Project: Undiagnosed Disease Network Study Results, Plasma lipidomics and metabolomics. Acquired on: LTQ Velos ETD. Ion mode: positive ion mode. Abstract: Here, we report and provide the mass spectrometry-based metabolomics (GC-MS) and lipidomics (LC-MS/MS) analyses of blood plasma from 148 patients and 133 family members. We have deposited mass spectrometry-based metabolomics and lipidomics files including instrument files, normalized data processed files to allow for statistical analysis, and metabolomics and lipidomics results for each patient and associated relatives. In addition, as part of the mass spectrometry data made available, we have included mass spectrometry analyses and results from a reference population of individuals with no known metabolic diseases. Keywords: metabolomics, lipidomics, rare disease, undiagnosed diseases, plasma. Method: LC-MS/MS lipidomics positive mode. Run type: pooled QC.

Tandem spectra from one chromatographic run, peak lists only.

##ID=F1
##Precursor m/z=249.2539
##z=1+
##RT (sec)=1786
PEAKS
pico m/z 132.1194, int. 100
pico m/z 118.1421, int. 28
pico m/z 231.1800, int. 13
pico m/z 203.1391, int. 3
pico m/z 191.1455, int. 2
pico m/z 189.1883, int. 2
pico m/z 207.2053, int. 2
pico m/z 221.1478, int. 2
pico m/z 213.2648, int. 2
pico m/z 205.1499, int. 1
pico m/z 161.1922, int. 1
pico m/z 232.1910, int. 1
pico m/z 175.0924, int. 1

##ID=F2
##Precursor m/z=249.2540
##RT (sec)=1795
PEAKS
pico m/z 132.1342, int. 100
pico m/z 118.1278, int. 28
pico m/z 231.2014, int. 10
pico m/z 189.1989, int. 2
pico m/z 203.1855, int. 2
pico m/z 207.1576, int. 2
pico m/z 232.0972, int. 2
pico m/z 205.0865, int. 1
pico m/z 191.1794, int. 1

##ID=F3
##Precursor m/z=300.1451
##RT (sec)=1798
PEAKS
pico m/z 283.1633, int. 100
pico m/z 282.1278, int. 91
pico m/z 199.1808, int. 28
pico m/z 200.1177, int. 25
pico m/z 240.2205, int. 23
pico m/z 254.2101, int. 14
pico m/z 258.2779, int. 11
pico m/z 264.0688, int. 10
pico m/z 241.2510, int. 10
pico m/z 272.2007, int. 7
pico m/z 256.1787, int. 7
pico m/z 226.1898, int. 6
pico m/z 244.2278, int. 6
pico m/z 255.2578, int. 5
pico m/z 238.1741, int. 5
pico m/z 225.2209, int. 5
pico m/z 265.2472, int. 5
pico m/z 170.0582, int. 5
pico m/z 252.9806, int. 5
pico m/z 242.2717, int. 5
pico m/z 212.1129, int. 5

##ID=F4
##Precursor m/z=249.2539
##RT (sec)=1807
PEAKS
pico m/z 132.0953, int. 100
pico m/z 118.1163, int. 28
pico m/z 231.1315, int. 12
pico m/z 203.1912, int. 2
pico m/z 207.1367, int. 2
pico m/z 221.2256, int. 2
pico m/z 189.0226, int. 2
pico m/z 175.1841, int. 1
pico m/z 205.0858, int. 1
pico m/z 191.1907, int. 1
pico m/z 213.1899, int. 1
pico m/z 161.1868, int. 1

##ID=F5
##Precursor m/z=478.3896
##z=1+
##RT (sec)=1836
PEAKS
pico m/z 478.3860, int. 100
pico m/z 461.2986, int. 48
pico m/z 460.3933, int. 30
pico m/z 418.2569, int. 13
pico m/z 419.2465, int. 12
pico m/z 459.6606, int. 10
pico m/z 420.3858, int. 8
pico m/z 421.2976, int. 8
pico m/z 443.3562, int. 7
pico m/z 435.3587, int. 6
pico m/z 469.5710, int. 6
pico m/z 393.2668, int. 6
pico m/z 417.4133, int. 6
pico m/z 348.3305, int. 4
pico m/z 391.3593, int. 4
pico m/z 397.1148, int. 4
pico m/z 442.3228, int. 4
pico m/z 434.3750, int. 4
pico m/z 432.3998, int. 3
pico m/z 347.2095, int. 3
pico m/z 291.2384, int. 3
pico m/z 437.1989, int. 3
pico m/z 433.3478, int. 3
pico m/z 319.3308, int. 3
pico m/z 277.1230, int. 3
pico m/z 379.3124, int. 3
pico m/z 365.2285, int. 3
pico m/z 403.3548, int. 2

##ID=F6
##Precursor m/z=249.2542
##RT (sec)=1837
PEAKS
pico m/z 132.1434, int. 100
pico m/z 118.1083, int. 30
pico m/z 231.1399, int. 12
pico m/z 207.1889, int. 2
pico m/z 203.1733, int. 2
pico m/z 221.1441, int. 2
pico m/z 191.1108, int. 2
pico m/z 189.1453, int. 2
pico m/z 205.0927, int. 2
pico m/z 213.1454, int. 1

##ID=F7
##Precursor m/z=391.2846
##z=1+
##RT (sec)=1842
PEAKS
pico m/z 391.2797, int. 100
pico m/z 148.9851, int. 63
pico m/z 280.1252, int. 62
pico m/z 279.0823, int. 34
pico m/z 150.0043, int. 31
pico m/z 113.1257, int. 29
pico m/z 374.3036, int. 21
pico m/z 375.1844, int. 16
pico m/z 71.0400, int. 12
pico m/z 166.9951, int. 12
pico m/z 262.1763, int. 11
pico m/z 114.1370, int. 10
pico m/z 261.0067, int. 8
pico m/z 332.1883, int. 8
pico m/z 168.0210, int. 8
pico m/z 357.2594, int. 4
pico m/z 333.3168, int. 4
pico m/z 72.0669, int. 3
pico m/z 307.0056, int. 3
pico m/z 195.2083, int. 3
pico m/z 384.0907, int. 3
pico m/z 330.1879, int. 2
pico m/z 329.1642, int. 2
pico m/z 334.2666, int. 2
pico m/z 348.1987, int. 2
pico m/z 350.3809, int. 2
pico m/z 346.0393, int. 2
pico m/z 280.9673, int. 2

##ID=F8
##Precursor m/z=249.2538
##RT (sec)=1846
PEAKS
pico m/z 132.1047, int. 100
pico m/z 118.1019, int. 25
pico m/z 231.1295, int. 13
pico m/z 189.1105, int. 3
pico m/z 203.1635, int. 2
pico m/z 207.0656, int. 2
pico m/z 191.0616, int. 1
pico m/z 205.1310, int. 1
pico m/z 213.1714, int. 1

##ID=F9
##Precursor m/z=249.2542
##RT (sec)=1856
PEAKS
pico m/z 132.1470, int. 100
pico m/z 118.1390, int. 29
pico m/z 231.2050, int. 12
pico m/z 203.2082, int. 2
pico m/z 207.0502, int. 2
pico m/z 191.0797, int. 2
pico m/z 189.1971, int. 2
pico m/z 205.2074, int. 1
pico m/z 221.0428, int. 1

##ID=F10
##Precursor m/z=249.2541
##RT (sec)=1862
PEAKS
pico m/z 132.1654, int. 100
pico m/z 118.1497, int. 28
pico m/z 231.1607, int. 12
pico m/z 191.2134, int. 2
pico m/z 203.1995, int. 2
pico m/z 207.2321, int. 2
pico m/z 221.2656, int. 1
pico m/z 205.0620, int. 1
pico m/z 232.1151, int. 1
pico m/z 213.2229, int. 1

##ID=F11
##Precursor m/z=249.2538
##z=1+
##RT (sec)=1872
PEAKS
pico m/z 132.1397, int. 100
pico m/z 118.1065, int. 30
pico m/z 231.0993, int. 11
pico m/z 189.1295, int. 2
pico m/z 203.1384, int. 2
pico m/z 206.9568, int. 2
pico m/z 191.1258, int. 2
pico m/z 221.2388, int. 2
pico m/z 232.1089, int. 2
pico m/z 161.1627, int. 1

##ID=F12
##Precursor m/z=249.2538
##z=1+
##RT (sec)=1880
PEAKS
pico m/z 132.1165, int. 100
pico m/z 118.1543, int. 28
pico m/z 231.1700, int. 11
pico m/z 203.1798, int. 2
pico m/z 189.1740, int. 2
pico m/z 207.2363, int. 2
pico m/z 205.0490, int. 1
pico m/z 232.1259, int. 1
pico m/z 191.1929, int. 1
